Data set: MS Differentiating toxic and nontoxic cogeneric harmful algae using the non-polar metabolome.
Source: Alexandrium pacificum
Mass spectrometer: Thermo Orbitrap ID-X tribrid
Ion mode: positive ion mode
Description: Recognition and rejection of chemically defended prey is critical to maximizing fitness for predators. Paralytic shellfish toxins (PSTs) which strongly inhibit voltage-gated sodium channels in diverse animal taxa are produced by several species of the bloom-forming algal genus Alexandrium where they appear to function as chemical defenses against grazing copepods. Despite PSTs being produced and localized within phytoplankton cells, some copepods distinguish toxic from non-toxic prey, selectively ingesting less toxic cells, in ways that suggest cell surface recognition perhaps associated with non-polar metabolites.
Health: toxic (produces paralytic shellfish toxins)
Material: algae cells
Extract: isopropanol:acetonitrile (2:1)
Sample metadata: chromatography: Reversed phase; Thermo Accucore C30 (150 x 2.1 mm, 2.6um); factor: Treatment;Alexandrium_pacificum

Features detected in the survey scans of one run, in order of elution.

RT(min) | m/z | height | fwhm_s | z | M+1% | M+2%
5.19 | 784.588 | 3.8e6 | 4 | 1 | 60 | 18
5.19 | 761.677 | 3.4e6 | 6 | 1 | 55 | 17
5.19 | 693.578 | 1.0e6 | 5 | 1 | 49 | 13
5.19 | 582.509 | 6.2e5 | 5 | 1 | 32 | -
5.21 | 994.713 | 6.5e5 | 11 | - | - | -
5.22 | 741.575 | 1.6e6 | 5 | 1 | 43 | 12
5.22 | 629.523 | 1.6e6 | 6 | 1 | 40 | 11
5.22 | 652.599 | 1.2e6 | 5 | 1 | 43 | -
5.22 | 1070.802 | 1.0e6 | 5 | 1 | 64 | 31
5.22 | 952.702 | 7.5e5 | 4 | 1 | 72 | -
5.22 | 694.646 | 7.2e5 | 5 | 1 | 41 | -
5.22 | 625.643 | 5.5e5 | 2 | - | - | -
5.23 | 1056.786 | 1.4e6 | 4 | 1 | 72 | 29
5.23 | 1014.739 | 9.1e5 | 4 | 1 | 76 | 31
5.24 | 607.541 | 2.5e6 | 6 | 1 | 38 | 6
5.24 | 882.624 | 8.3e5 | 6 | 1 | 53 | 22
5.24 | 543.438 | 5.6e5 | 4 | 1 | 34 | -
5.25 | 567.438 | 1.9e6 | 10 | - | - | -
5.25 | 638.656 | 1.8e6 | 5 | 1 | 38 | 10
5.25 | 986.708 | 1.7e6 | 6 | 1 | 78 | 23
5.25 | 566.514 | 1.5e6 | 5 | 1 | 43 | -
5.25 | 582.593 | 7.9e5 | 6 | 1 | 52 | -
5.26 | 537.535 | 3.9e6 | 4 | 1 | 36 | 6
5.26 | 655.539 | 3.4e6 | 8 | 1 | 41 | -
5.26 | 624.640 | 2.0e6 | 5 | 1 | 45 | 11
5.26 | 538.483 | 1.9e6 | 4 | 1 | 39 | 7
5.26 | 521.456 | 1.4e6 | 4 | 1 | 40 | 8
5.26 | 629.454 | 1.1e6 | 6 | 1 | 36 | -
5.26 | 679.618 | 1.1e6 | 8 | 1 | 25 | -
5.26 | 1010.708 | 9.7e5 | 4 | 1 | 56 | 26
5.26 | 293.248 | 7.0e5 | 4 | 1 | 23 | -
5.26 | 1246.030 | 6.1e5 | 6 | 1 | 91 | 39
5.26 | 864.635 | 5.8e5 | 7 | 1 | 60 | -
5.27 | 1199.016 | 9.9e5 | 4 | 1 | 74 | 28
5.27 | 589.494 | 5.9e5 | 7 | - | - | -
5.27 | 794.591 | 5.6e5 | 4 | 1 | 53 | -
5.28 | 636.556 | 3.2e6 | 5 | 1 | 41 | 8
5.28 | 257.190 | 2.0e6 | 6 | 1 | 25 | -
5.28 | 290.220 | 1.9e6 | 6 | - | - | -
5.28 | 578.514 | 1.5e6 | 5 | 1 | 46 | 7
5.28 | 239.179 | 1.4e6 | 5 | 1 | 27 | -
5.28 | 313.274 | 1.1e6 | 4 | - | - | -
5.28 | 335.258 | 9.8e5 | 4 | 1 | 28 | -
5.28 | 967.685 | 8.6e5 | 24 | 1 | 41 | -
5.28 | 681.468 | 7.9e5 | 6 | 1 | 53 | -
5.29 | 678.614 | 2.6e6 | 8 | - | - | -
5.29 | 624.556 | 1.6e6 | 4 | 1 | 47 | 8
5.29 | 568.442 | 7.9e5 | 9 | - | - | -
5.29 | 734.677 | 7.4e5 | 8 | 1 | 45 | -
5.29 | 720.662 | 1.6e6 | 8 | 1 | 47 | 16
5.29 | 799.605 | 7.0e5 | 4 | - | - | -
5.30 | 950.687 | 7.4e5 | 19 | - | - | -
5.31 | 891.527 | 3.4e6 | 4 | 1 | 70 | 22
5.31 | 912.539 | 1.1e6 | 4 | 1 | 34 | 11
5.31 | 1522.011 | 6.0e5 | 4 | 1 | 113 | 68
5.32 | 996.642 | 2.8e6 | 4 | 1 | 80 | 20
5.32 | 681.554 | 1.7e6 | 6 | 1 | 45 | 8
5.32 | 908.530 | 1.6e6 | 4 | - | - | -
5.32 | 704.630 | 1.6e6 | 5 | 1 | 48 | 9
5.32 | 1088.834 | 1.5e6 | 5 | 1 | 68 | 29
5.32 | 1010.658 | 1.2e6 | 4 | 1 | 75 | 26
5.32 | 746.677 | 1.2e6 | 6 | 1 | 68 | 15
5.32 | 1229.987 | 1.2e6 | 4 | 1 | 89 | 44
5.32 | 931.520 | 1.2e6 | 4 | 1 | 66 | 20
5.33 | 639.496 | 2.3e6 | 4 | 1 | 40 | 9
5.33 | 662.572 | 5.9e5 | 4 | 1 | 38 | -
5.35 | 1253.987 | 5.7e5 | 3 | 1 | 92 | 36
5.36 | 765.543 | 6.9e5 | 4 | 1 | 65 | -
5.36 | 788.619 | 6.3e5 | 4 | 1 | 62 | -
5.36 | 1280.002 | 5.5e5 | 3 | 1 | 81 | 37
5.36 | 952.703 | 5.5e5 | 4 | 1 | 78 | -
5.37 | 632.561 | 4.1e6 | 12 | 1 | 45 | 10
5.37 | 646.577 | 1.5e6 | 12 | 1 | 46 | 12
5.37 | 882.625 | 6.9e5 | 6 | 1 | 65 | -
5.37 | 548.501 | 5.9e5 | 5 | 1 | 53 | -
5.38 | 719.593 | 2.4e6 | 5 | 1 | 40 | -
5.38 | 613.624 | 1.6e6 | 4 | 1 | 47 | 14
5.38 | 564.535 | 6.7e5 | 5 | 1 | 48 | -
5.38 | 1189.008 | 6.3e5 | 5 | 1 | 94 | 35
5.38 | 951.690 | 5.3e5 | 18 | - | - | -
5.39 | 924.692 | 7.6e5 | 5 | 1 | 45 | -
5.39 | 731.483 | 7.2e5 | 7 | 1 | 62 | -
5.39 | 918.682 | 6.3e5 | 13 | 1 | 89 | -
5.40 | 735.734 | 1.6e6 | 7 | - | - | -
5.40 | 735.661 | 1.1e6 | 6 | 1 | 57 | -
5.40 | 627.640 | 8.0e5 | 4 | 1 | 45 | -
5.40 | 1299.047 | 3.5e6 | 4 | 1 | 108 | 49
5.40 | 685.551 | 1.6e6 | 2 | 1 | 43 | -
5.40 | 173.448 | 7.2e5 | 6 | - | - | -
5.40 | 944.719 | 7.0e5 | 6 | - | - | -
5.40 | 962.708 | 6.8e5 | 7 | 1 | 75 | -
5.40 | 1202.990 | 6.0e5 | 3 | 1 | 71 | -
5.40 | 898.656 | 5.7e5 | 14 | 1 | 59 | -
5.41 | 679.470 | 1.9e6 | 7 | 1 | 47 | 19
5.41 | 992.697 | 1.0e6 | 8 | 1 | 68 | -
5.41 | 311.237 | 9.5e5 | 6 | - | - | -
5.42 | 702.547 | 6.4e5 | 6 | 1 | 61 | -
5.43 | 632.525 | 2.4e6 | 6 | 1 | 46 | -
5.43 | 385.274 | 1.2e6 | 6 | - | - | -
5.43 | 736.737 | 8.6e5 | 7 | 1 | 29 | -
5.43 | 866.651 | 8.5e5 | 9 | 1 | 47 | -
5.44 | 774.609 | 3.5e6 | 4 | 1 | 32 | 9
5.44 | 782.593 | 1.5e6 | 6 | 1 | 57 | -
5.44 | 1325.063 | 1.3e6 | 4 | 1 | 73 | -
5.44 | 779.565 | 7.2e5 | 4 | 1 | 39 | -
5.45 | 339.289 | 2.6e6 | 5 | 1 | 27 | -
5.45 | 649.519 | 1.5e6 | 5 | 1 | 55 | 19
5.45 | 452.483 | 7.2e5 | 6 | - | - | -
5.46 | 1330.018 | 4.1e6 | 4 | 1 | 101 | 48
5.46 | 968.697 | 1.5e6 | 9 | 1 | 70 | 23
5.46 | 891.527 | 7.1e5 | 4 | - | - | -
5.47 | 667.530 | 3.8e6 | 5 | 1 | 47 | 12
5.47 | 923.553 | 9.7e5 | 4 | 1 | 80 | 25
5.47 | 948.671 | 8.6e5 | 10 | 1 | 80 | -
5.47 | 936.692 | 5.8e5 | 7 | 1 | 72 | -
5.48 | 711.567 | 1.1e6 | 6 | 1 | 39 | -
5.48 | 693.614 | 8.4e5 | 6 | 1 | 45 | -
5.48 | 1351.078 | 7.1e5 | 3 | 1 | 103 | 52
5.48 | 719.630 | 5.3e5 | 5 | 1 | 49 | -
5.49 | 1356.034 | 2.4e6 | 4 | 1 | 99 | 50
5.49 | 886.677 | 1.4e6 | 5 | 1 | 73 | 21
5.50 | 1012.724 | 1.6e6 | 5 | 1 | 70 | 29
5.50 | 705.486 | 1.1e6 | 6 | 1 | 37 | -
5.50 | 757.499 | 6.0e5 | 6 | 1 | 55 | -
5.51 | 956.755 | 8.9e5 | 6 | 1 | 62 | 21
5.51 | 1482.081 | 5.4e5 | 4 | 1 | 112 | 74
5.52 | 1082.802 | 1.2e6 | 5 | 1 | 84 | 32
5.52 | 492.405 | 8.8e5 | 9 | 1 | 32 | -
5.52 | 1096.817 | 8.4e5 | 4 | 1 | 88 | 38
5.52 | 1040.755 | 7.9e5 | 4 | 1 | 66 | 24
5.52 | 610.483 | 1.3e6 | 4 | 1 | 31 | -
5.52 | 593.455 | 6.8e5 | 9 | 1 | 44 | -
5.52 | 914.708 | 6.3e5 | 6 | 1 | 49 | -
5.52 | 479.392 | 6.1e5 | 7 | 1 | 24 | -
5.52 | 970.771 | 6.0e5 | 6 | - | - | -
5.53 | 792.575 | 9.7e5 | 6 | 1 | 71 | 30
5.55 | 478.389 | 1.7e6 | 9 | - | - | -
5.55 | 589.502 | 6.1e5 | 17 | - | - | -
5.56 | 616.530 | 1.6e6 | 6 | 1 | 40 | 8
5.58 | 733.609 | 2.1e6 | 6 | 1 | 51 | 13
5.59 | 436.342 | 1.4e6 | 8 | - | - | -
5.60 | 413.266 | 7.4e5 | 8 | 1 | 29 | -
5.60 | 923.553 | 6.7e5 | 5 | 1 | 63 | -
5.62 | 558.509 | 2.3e6 | 4 | 1 | 37 | -
5.62 | 523.472 | 1.1e6 | 5 | 1 | 35 | -
5.62 | 1098.985 | 6.1e5 | 3 | 1 | 76 | 30
5.63 | 1043.967 | 5.5e5 | 4 | 1 | 54 | 22
5.64 | 570.621 | 7.1e5 | 3 | - | - | -
5.64 | 527.570 | 7.0e5 | 3 | - | - | -
5.64 | 1021.985 | 5.5e5 | 3 | 1 | 66 | 26
5.65 | 1129.956 | 3.1e6 | 4 | 1 | 86 | 34
5.65 | 998.667 | 5.8e5 | 4 | - | - | -
5.66 | 1048.000 | 1.3e6 | 5 | - | - | -
5.67 | 588.499 | 1.3e6 | 17 | - | - | -
5.67 | 315.232 | 1.3e6 | 15 | 1 | 20 | -
5.67 | 1151.016 | 8.6e5 | 4 | 1 | 93 | 31
5.68 | 583.633 | 3.2e6 | 5 | 1 | 26 | -
5.68 | 549.488 | 2.5e6 | 4 | 1 | 35 | 7
5.68 | 1069.982 | 1.0e6 | 6 | 1 | 67 | 43
5.68 | 621.556 | 6.6e5 | 4 | - | - | -
5.68 | 638.572 | 5.4e5 | 7 | 1 | 56 | -
5.69 | 1049.004 | 1.3e6 | 4 | 1 | 35 | -
5.69 | 693.614 | 6.9e5 | 4 | 1 | 40 | -
5.70 | 962.011 | 3.3e6 | 6 | 1 | 75 | 26
5.70 | 832.606 | 3.0e6 | 4 | 1 | 47 | 10
5.70 | 526.567 | 2.5e6 | 8 | 1 | 28 | -
5.70 | 503.491 | 1.3e6 | 8 | - | - | -
5.70 | 920.697 | 9.8e5 | 6 | 1 | 63 | -
5.70 | 749.677 | 8.2e5 | 5 | 1 | 43 | -
5.70 | 525.547 | 7.1e5 | 7 | - | - | -
5.70 | 673.588 | 6.8e5 | 5 | 1 | 67 | -
5.70 | 695.570 | 6.1e5 | 5 | 1 | 37 | -
5.70 | 938.708 | 5.8e5 | 11 | - | - | -
5.71 | 507.525 | 4.2e6 | 5 | 1 | 29 | 7
5.71 | 715.527 | 2.0e6 | 5 | 1 | 51 | 14
5.71 | 639.496 | 2.0e6 | 3 | 1 | 32 | 13
5.71 | 994.713 | 1.4e6 | 8 | 1 | 68 | 27
5.71 | 570.621 | 1.3e6 | 5 | 1 | 12 | -
5.71 | 871.786 | 1.3e6 | 7 | 1 | 53 | 12
5.71 | 1205.987 | 8.8e5 | 3 | 1 | 79 | 37
5.71 | 738.603 | 7.3e5 | 5 | 1 | 56 | -
5.71 | 1232.003 | 7.1e5 | 4 | 1 | 87 | 43
5.71 | 989.030 | 6.2e5 | 2 | - | - | -
5.71 | 988.027 | 6.1e5 | 4 | - | - | -
5.71 | 928.724 | 6.1e5 | 5 | 1 | 74 | -
5.72 | 608.645 | 1.1e6 | 4 | 1 | 45 | -
5.72 | 554.598 | 7.6e5 | 8 | 1 | 53 | -
5.73 | 665.512 | 3.6e6 | 4 | 1 | 48 | 12
5.73 | 594.630 | 1.6e6 | 5 | 1 | 49 | 10
5.74 | 755.591 | 3.9e6 | 4 | 1 | 55 | 11
5.74 | 988.724 | 2.4e6 | 4 | 1 | 63 | 19
5.74 | 1058.802 | 2.3e6 | 4 | 1 | 59 | 28
5.74 | 778.667 | 2.1e6 | 4 | 1 | 46 | 13
5.74 | 1072.817 | 1.3e6 | 4 | 1 | 70 | 41
5.74 | 688.588 | 1.1e6 | 5 | 1 | 51 | -
5.74 | 1016.755 | 1.1e6 | 5 | 1 | 84 | 21
5.74 | 643.530 | 8.3e5 | 4 | 1 | 42 | -
5.74 | 834.730 | 6.6e5 | 5 | 1 | 65 | -
5.74 | 729.575 | 6.5e5 | 4 | 1 | 45 | -
5.75 | 942.549 | 1.6e6 | 4 | 1 | 29 | -
